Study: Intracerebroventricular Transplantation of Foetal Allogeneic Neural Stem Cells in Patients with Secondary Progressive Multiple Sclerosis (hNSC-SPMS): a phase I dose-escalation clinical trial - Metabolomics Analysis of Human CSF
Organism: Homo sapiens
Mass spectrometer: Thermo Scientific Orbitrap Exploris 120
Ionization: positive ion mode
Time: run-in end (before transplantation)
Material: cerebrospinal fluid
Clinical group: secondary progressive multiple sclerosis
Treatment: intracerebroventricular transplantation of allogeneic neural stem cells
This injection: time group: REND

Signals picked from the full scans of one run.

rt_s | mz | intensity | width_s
130 | 449.079 | 4.9e4 | 2
130 | 118.528 | 2.0e5 | 4
130 | 165.139 | 1.6e5 | 2
130 | 384.325 | 1.3e5 | 4
130 | 285.167 | 6.6e4 | 2
130 | 496.340 | 5.2e4 | 2
130 | 299.183 | 8.1e5 | 2
130 | 111.117 | 7.4e5 | 1
130 | 173.165 | 5.5e5 | 1
130 | 311.185 | 5.3e5 | 1
130 | 113.071 | 3.2e5 | 1
130 | 171.138 | 2.0e5 | 2
130 | 808.077 | 1.9e5 | 3
130 | 785.086 | 1.7e5 | 3
130 | 810.093 | 1.7e5 | 3
130 | 797.590 | 1.6e5 | 3
130 | 820.583 | 1.6e5 | 8
130 | 277.201 | 1.0e5 | 2
130 | 407.847 | 9.4e4 | 3
130 | 294.228 | 8.3e4 | 2
130 | 822.597 | 7.6e4 | 7
130 | 350.342 | 6.4e4 | 4
130 | 183.988 | 5.8e4 | 4
130 | 795.069 | 5.5e4 | 2
130 | 670.157 | 5.1e4 | 4
130 | 359.029 | 4.8e4 | 1
130 | 242.211 | 2.8e5 | 2
130 | 796.077 | 2.5e5 | 4
130 | 771.577 | 1.4e5 | 2
130 | 398.341 | 1.4e5 | 6
130 | 253.180 | 1.2e5 | 1
130 | 704.194 | 1.1e5 | 2
130 | 406.840 | 1.0e5 | 4
130 | 780.192 | 9.7e4 | 2
130 | 785.147 | 9.3e4 | 3
130 | 112.528 | 7.9e4 | 6
130 | 669.156 | 6.9e4 | 6
130 | 68.993 | 6.2e4 | 7
131 | 209.154 | 5.1e5 | 1
131 | 264.193 | 1.7e5 | 1
131 | 275.162 | 1.0e5 | 1
131 | 315.214 | 1.0e5 | 1
131 | 339.214 | 5.8e4 | 2
131 | 213.148 | 5.7e4 | 3
131 | 276.096 | 4.7e5 | 1
131 | 235.130 | 2.6e5 | 1
131 | 446.254 | 2.1e5 | 1
131 | 310.238 | 1.2e5 | 3
131 | 90.008 | 1.1e5 | 4
131 | 292.227 | 1.1e5 | 4
131 | 295.118 | 7.6e5 | 1
131 | 505.181 | 6.4e5 | 2
131 | 299.149 | 5.6e5 | 1
131 | 488.301 | 4.5e5 | 1
131 | 494.254 | 2.2e5 | 1
131 | 515.136 | 2.1e5 | 1
131 | 868.376 | 1.7e5 | 1
131 | 184.170 | 1.4e5 | 1
131 | 483.249 | 1.3e5 | 1
131 | 627.866 | 9.8e4 | 1
131 | 554.273 | 9.8e4 | 1
131 | 473.265 | 9.5e4 | 1
132 | 249.206 | 6.4e5 | 1
132 | 295.190 | 6.4e5 | 1
132 | 177.055 | 3.3e5 | 1
132 | 149.023 | 3.0e5 | 1
132 | 266.139 | 2.8e5 | 1
132 | 211.169 | 1.9e5 | 1
132 | 223.097 | 1.8e5 | 1
132 | 391.092 | 1.2e5 | 2
132 | 233.151 | 1.1e5 | 1
132 | 779.231 | 9.1e4 | 4
132 | 84.081 | 8.9e4 | 1
132 | 375.077 | 8.7e4 | 2
132 | 710.149 | 6.4e4 | 4
132 | 169.159 | 4.8e4 | 3
132 | 87.092 | 3.1e5 | 1
132 | 277.177 | 2.7e5 | 1
132 | 255.195 | 2.2e5 | 1
132 | 95.061 | 1.6e5 | 1
132 | 100.112 | 8.8e4 | 5
132 | 237.185 | 8.1e4 | 2
132 | 88.076 | 8.1e4 | 5
132 | 784.186 | 6.1e4 | 6
132 | 782.189 | 1.6e5 | 4
132 | 709.149 | 7.5e4 | 5
132 | 330.337 | 5.8e4 | 1
133 | 116.053 | 7.1e5 | 1
133 | 185.136 | 5.6e5 | 1
133 | 171.138 | 4.3e5 | 1
133 | 167.125 | 3.6e5 | 1
133 | 795.575 | 2.2e5 | 12
133 | 99.014 | 1.6e5 | 4
133 | 90.008 | 9.6e4 | 2
133 | 305.209 | 7.8e4 | 1
133 | 833.085 | 6.4e4 | 8
133 | 753.589 | 5.1e4 | 6
133 | 820.077 | 5.1e4 | 9
133 | 155.993 | 4.8e4 | 4
133 | 373.081 | 5.4e5 | 1
